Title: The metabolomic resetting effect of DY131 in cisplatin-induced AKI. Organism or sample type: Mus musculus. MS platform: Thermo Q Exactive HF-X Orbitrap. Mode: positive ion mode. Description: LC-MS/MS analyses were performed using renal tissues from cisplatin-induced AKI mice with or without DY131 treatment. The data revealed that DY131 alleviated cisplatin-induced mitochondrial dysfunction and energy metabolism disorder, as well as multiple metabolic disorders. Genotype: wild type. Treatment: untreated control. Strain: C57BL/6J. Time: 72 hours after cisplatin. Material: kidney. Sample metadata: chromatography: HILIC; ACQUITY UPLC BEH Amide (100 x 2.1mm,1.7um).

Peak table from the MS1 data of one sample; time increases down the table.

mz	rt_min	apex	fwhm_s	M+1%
766.5	11.04	9.0e3	11	-
686.2	11.04	5.9e3	12	-
256.3	11.05	5.4e4	19	-
141.1	11.05	4.3e4	39	-
148.1	11.05	2.9e4	27	-
225.0	11.05	1.7e4	34	-
432.2	11.05	1.2e4	8	-
291.1	11.05	8.1e3	30	-
241.0	11.05	7.1e3	34	-
179.0	11.07	2.2e4	22	-
229.1	11.07	9.3e3	39	-
219.1	11.07	4.5e3	7	-
108.0	11.09	4.2e4	30	-
258.1	11.09	3.4e4	25	-
182.1	11.09	3.4e4	20	-
163.1	11.09	1.5e4	10	-
200.1	11.09	1.2e4	11	-
304.1	11.09	8.2e3	7	-
352.3	11.09	6.0e3	13	-
104.1	11.10	2.8e5	14	-
142.1	11.10	8.8e4	12	-
95.1	11.10	5.2e4	19	-
108.1	11.10	5.2e4	21	-
222.1	11.10	3.1e4	27	20
91.1	11.10	1.8e4	20	-
408.2	11.10	1.7e4	28	-
808.6	11.10	1.6e4	13	-
241.1	11.10	1.4e4	18	-
183.1	11.10	1.2e4	25	-
223.1	11.10	9.3e3	18	-
810.6	11.10	8.7e3	28	-
347.0	11.10	5.7e3	8	-
784.6	11.12	1.0e4	52	-
611.2	11.12	8.7e3	70	-
323.2	11.12	7.8e3	9	-
279.2	11.12	7.4e3	48	-
329.2	11.12	6.2e3	11	-
224.2	11.13	2.5e4	14	-
194.2	11.15	1.2e5	15	-
266.1	11.15	2.0e4	23	-
